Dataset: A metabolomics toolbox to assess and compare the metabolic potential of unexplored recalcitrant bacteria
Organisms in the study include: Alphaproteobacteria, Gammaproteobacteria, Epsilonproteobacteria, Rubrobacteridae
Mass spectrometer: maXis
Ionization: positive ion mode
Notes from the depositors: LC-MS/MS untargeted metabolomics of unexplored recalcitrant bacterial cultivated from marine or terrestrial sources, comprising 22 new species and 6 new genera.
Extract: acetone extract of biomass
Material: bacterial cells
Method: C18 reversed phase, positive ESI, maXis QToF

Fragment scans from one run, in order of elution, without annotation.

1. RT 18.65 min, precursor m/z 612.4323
280.225 89
281.228 15
354.207 22
372.217 52
373.220 15
514.458 19
594.415 83
595.419 33
596.416 8
612.425 100

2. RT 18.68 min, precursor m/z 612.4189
280.224 100
281.228 17
354.207 26
372.217 53
373.220 9
514.458 19
594.414 93
595.417 36
596.418 9
612.425 88

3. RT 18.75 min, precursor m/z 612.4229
280.225 100
281.228 18
354.208 22
372.217 67
373.220 11
514.458 21
594.415 96
595.418 28
596.419 10
612.426 91

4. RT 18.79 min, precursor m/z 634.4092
226.951 2
394.199 1
634.407 100

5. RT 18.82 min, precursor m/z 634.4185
125.937 64
226.950 100
394.198 79

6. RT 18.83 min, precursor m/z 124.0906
83.060 6
122.096 22
124.087 100

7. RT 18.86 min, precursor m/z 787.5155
71.073 1
86.096 14
125.000 12
184.073 100
185.077 7
787.517 54

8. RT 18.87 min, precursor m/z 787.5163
60.080 1
71.073 1
86.096 12
125.000 9
184.073 100
185.077 5
186.079 1
787.517 69

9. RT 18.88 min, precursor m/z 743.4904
743.492 100

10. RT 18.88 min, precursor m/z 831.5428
831.543 100

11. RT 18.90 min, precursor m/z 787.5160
86.096 5
125.000 4
184.073 43
185.077 3
579.297 1
787.517 100

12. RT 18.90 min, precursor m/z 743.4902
743.490 100

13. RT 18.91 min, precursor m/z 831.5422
551.303 1
831.543 100

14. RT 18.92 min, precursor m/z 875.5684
595.329 1
667.351 1
875.570 100

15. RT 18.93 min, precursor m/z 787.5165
86.096 4
125.000 3
184.073 24
185.076 1
507.273 1
787.515 100

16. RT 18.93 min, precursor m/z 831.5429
551.302 1
831.542 100

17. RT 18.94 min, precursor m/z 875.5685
595.329 1
667.350 1
875.569 100

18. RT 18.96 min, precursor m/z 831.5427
551.304 1
623.326 1
831.543 100

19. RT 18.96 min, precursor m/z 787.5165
60.080 1
71.073 1
86.096 8
98.984 1
124.999 7
184.073 54
185.076 3
507.275 1
787.515 100

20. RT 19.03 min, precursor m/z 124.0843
83.060 5
122.096 18
124.087 100

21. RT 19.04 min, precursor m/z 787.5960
60.080 1
71.072 1
86.096 14
98.984 1
125.000 13
184.073 100
185.076 7
186.077 2
787.603 3

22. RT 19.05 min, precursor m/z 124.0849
82.065 3
83.060 7
122.096 17
124.087 100

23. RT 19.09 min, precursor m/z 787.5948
86.096 14
98.984 1
104.107 2
125.000 12
166.063 1
184.073 100
185.076 6
787.604 3

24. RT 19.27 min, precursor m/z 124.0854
83.060 5
122.096 18
124.087 100

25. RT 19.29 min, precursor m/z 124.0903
82.065 2
83.060 7
122.097 19
124.087 100

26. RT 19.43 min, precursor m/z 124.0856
83.060 5
122.096 19
124.087 100

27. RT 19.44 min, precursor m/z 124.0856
83.060 7
106.064 2
122.096 15
124.087 100

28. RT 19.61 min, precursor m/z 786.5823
60.080 1
86.096 15
98.984 2
104.107 1
124.999 13
184.073 100
185.076 6

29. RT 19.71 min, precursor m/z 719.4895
719.490 100

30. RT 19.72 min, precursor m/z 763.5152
507.277 1
763.515 100

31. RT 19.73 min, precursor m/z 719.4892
719.488 100

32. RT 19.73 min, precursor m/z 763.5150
507.274 1
763.515 100

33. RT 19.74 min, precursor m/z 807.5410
86.096 1
625.515 1
749.507 1
807.541 100

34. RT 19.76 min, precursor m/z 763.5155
507.275 1
763.515 100

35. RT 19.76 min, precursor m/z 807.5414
551.304 1
625.515 1
749.507 1
807.541 100

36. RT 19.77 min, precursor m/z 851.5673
595.327 1
851.567 100

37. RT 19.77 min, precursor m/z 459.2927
89.060 1
283.263 4
284.266 1
457.349 2
459.292 100

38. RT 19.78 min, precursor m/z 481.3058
89.060 1
133.086 1
283.263 4
284.268 1
481.305 100

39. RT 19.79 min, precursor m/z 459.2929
89.060 1
283.262 4
284.266 1
457.349 2
459.291 100

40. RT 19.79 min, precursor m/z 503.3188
133.086 1
283.262 4
284.267 1
501.375 1
503.317 100

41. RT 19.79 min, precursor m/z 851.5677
595.329 1
851.567 100

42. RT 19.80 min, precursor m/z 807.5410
86.096 1
146.982 1
184.073 1
551.301 1
625.514 1
749.507 1
750.510 1
807.540 100

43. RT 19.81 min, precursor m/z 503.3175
89.059 1
133.086 1
283.262 5
284.266 1
309.278 1
501.374 1
503.317 100

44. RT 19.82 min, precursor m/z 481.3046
89.059 1
283.263 3
284.266 1
481.304 100

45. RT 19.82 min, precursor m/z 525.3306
283.262 4
284.266 1
525.331 100

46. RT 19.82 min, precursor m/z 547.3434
283.263 5
284.265 1
481.347 1
545.398 2
547.343 100

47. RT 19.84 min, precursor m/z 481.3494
283.263 1
481.349 100

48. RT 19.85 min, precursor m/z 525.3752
283.264 1
525.375 100

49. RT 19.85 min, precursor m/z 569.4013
90.976 1
226.951 2
283.262 1
569.401 100

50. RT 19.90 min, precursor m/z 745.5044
463.250 1
745.506 100

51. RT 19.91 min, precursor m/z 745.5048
463.250 1
745.505 100

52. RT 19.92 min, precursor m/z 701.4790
701.480 100
701.845 1

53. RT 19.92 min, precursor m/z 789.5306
184.073 2
507.276 1
579.297 1
789.532 100

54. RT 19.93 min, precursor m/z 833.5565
551.302 1
623.323 1
833.557 100

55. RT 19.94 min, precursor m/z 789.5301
184.073 2
507.277 1
579.297 1
789.531 100

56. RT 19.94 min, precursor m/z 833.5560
551.302 1
623.324 1
833.558 100

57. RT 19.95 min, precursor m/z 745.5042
463.250 1
745.505 100

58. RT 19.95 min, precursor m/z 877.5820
595.328 1
667.347 1
877.583 100

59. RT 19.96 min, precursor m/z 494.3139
89.060 1
133.087 1
177.112 1
309.279 7
310.283 1
494.313 100

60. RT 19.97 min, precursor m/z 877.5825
595.327 1
667.350 1
877.584 100

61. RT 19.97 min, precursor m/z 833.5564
551.302 1
623.322 1
833.558 100

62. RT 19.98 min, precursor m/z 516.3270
89.059 1
133.086 1
309.278 6
310.282 2
516.325 100

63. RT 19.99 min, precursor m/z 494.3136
89.060 1
133.086 2
177.112 1
309.279 7
310.282 2
494.313 100

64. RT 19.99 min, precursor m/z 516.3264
89.059 1
133.085 1
309.278 5
310.281 1
516.325 100

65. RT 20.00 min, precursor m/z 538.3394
89.059 1
133.086 1
309.278 5
310.282 1
538.338 100

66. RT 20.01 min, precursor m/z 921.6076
639.354 1
640.357 1
711.375 1
725.391 1
921.608 100

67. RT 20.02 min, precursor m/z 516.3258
89.060 1
133.086 1
309.279 6
310.283 1
516.325 100

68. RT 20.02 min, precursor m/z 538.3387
89.060 1
133.086 1
309.279 5
310.282 1
538.338 100

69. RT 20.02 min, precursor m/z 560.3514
89.060 1
133.085 1
309.278 5
310.282 1
494.313 1
560.352 100

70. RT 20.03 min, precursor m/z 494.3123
89.060 1
133.086 1
309.279 5
310.282 1
494.312 100

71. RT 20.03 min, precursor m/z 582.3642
89.060 1
133.086 1
309.279 4
310.282 1
516.324 2
516.828 1
582.364 100

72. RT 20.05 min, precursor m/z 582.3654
89.059 1
133.086 1
166.090 1
309.279 5
310.282 1
516.325 1
582.364 100

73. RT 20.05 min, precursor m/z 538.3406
89.059 1
309.279 4
310.282 1
538.339 100

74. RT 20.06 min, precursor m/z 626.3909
133.086 1
309.278 4
310.283 1
560.352 5
560.852 2
561.356 1
624.404 1
626.391 100

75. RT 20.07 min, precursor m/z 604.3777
309.278 4
310.282 1
538.339 1
538.838 1
604.378 100

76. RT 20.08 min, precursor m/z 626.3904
226.952 1
309.279 4
560.351 3
560.851 2
626.391 100

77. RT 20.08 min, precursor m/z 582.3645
89.059 1
90.976 1
309.278 4
310.283 1
516.325 1
582.365 100

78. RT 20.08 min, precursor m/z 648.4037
242.924 3
309.279 4
582.365 7
582.868 5
648.404 100

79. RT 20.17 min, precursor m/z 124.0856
83.060 6
106.064 1
122.096 18
124.087 100

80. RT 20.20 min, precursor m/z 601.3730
309.279 6
582.414 3
601.372 100

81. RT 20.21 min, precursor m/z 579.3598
309.277 5
320.226 3
560.433 5
579.360 100

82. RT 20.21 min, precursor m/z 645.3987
309.278 4
643.431 4
645.399 100

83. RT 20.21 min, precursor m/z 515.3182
309.278 11
515.318 100

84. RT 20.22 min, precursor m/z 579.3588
215.128 2
309.278 5
320.225 2
560.433 1
579.359 100

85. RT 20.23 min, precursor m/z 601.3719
90.976 1
215.128 1
309.278 3
568.336 2
601.372 100

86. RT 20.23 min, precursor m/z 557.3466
309.278 5
557.346 100

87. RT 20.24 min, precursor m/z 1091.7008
226.951 2
809.450 4
903.596 4
1089.688 3
1091.702 100

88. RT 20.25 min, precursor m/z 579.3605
215.129 2
309.279 4
320.226 2
546.326 1
560.433 2
579.360 100

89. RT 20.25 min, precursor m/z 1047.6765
765.425 2
859.574 1
1045.663 3
1047.676 100

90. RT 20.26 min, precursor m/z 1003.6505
90.976 1
226.950 1
309.278 2
721.396 1
1001.631 2
1003.650 100

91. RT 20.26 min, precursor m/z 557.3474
226.952 2
309.279 4
557.346 100

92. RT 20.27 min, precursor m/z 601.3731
215.128 2
226.951 2
309.276 2
568.335 3
568.839 2
582.413 2
601.372 100

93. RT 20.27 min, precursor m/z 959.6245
87.044 1
226.952 1
309.277 2
957.611 3
959.624 100

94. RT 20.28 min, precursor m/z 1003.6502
226.952 1
309.277 1
721.397 1
815.545 1
1001.634 3
1003.649 100

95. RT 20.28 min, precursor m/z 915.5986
87.043 1
226.951 2
309.279 2
913.578 2
915.599 100

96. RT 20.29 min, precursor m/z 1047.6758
226.950 3
1045.661 3
1047.677 100

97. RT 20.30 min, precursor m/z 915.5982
309.278 1
913.583 4
915.599 100

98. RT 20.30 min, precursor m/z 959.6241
226.951 2
957.611 4
959.625 100

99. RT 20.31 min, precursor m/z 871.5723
309.279 2
869.557 3
871.573 100

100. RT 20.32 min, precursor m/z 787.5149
71.072 2
86.096 16
125.000 15
184.073 100
185.076 5
785.527 2
787.516 32
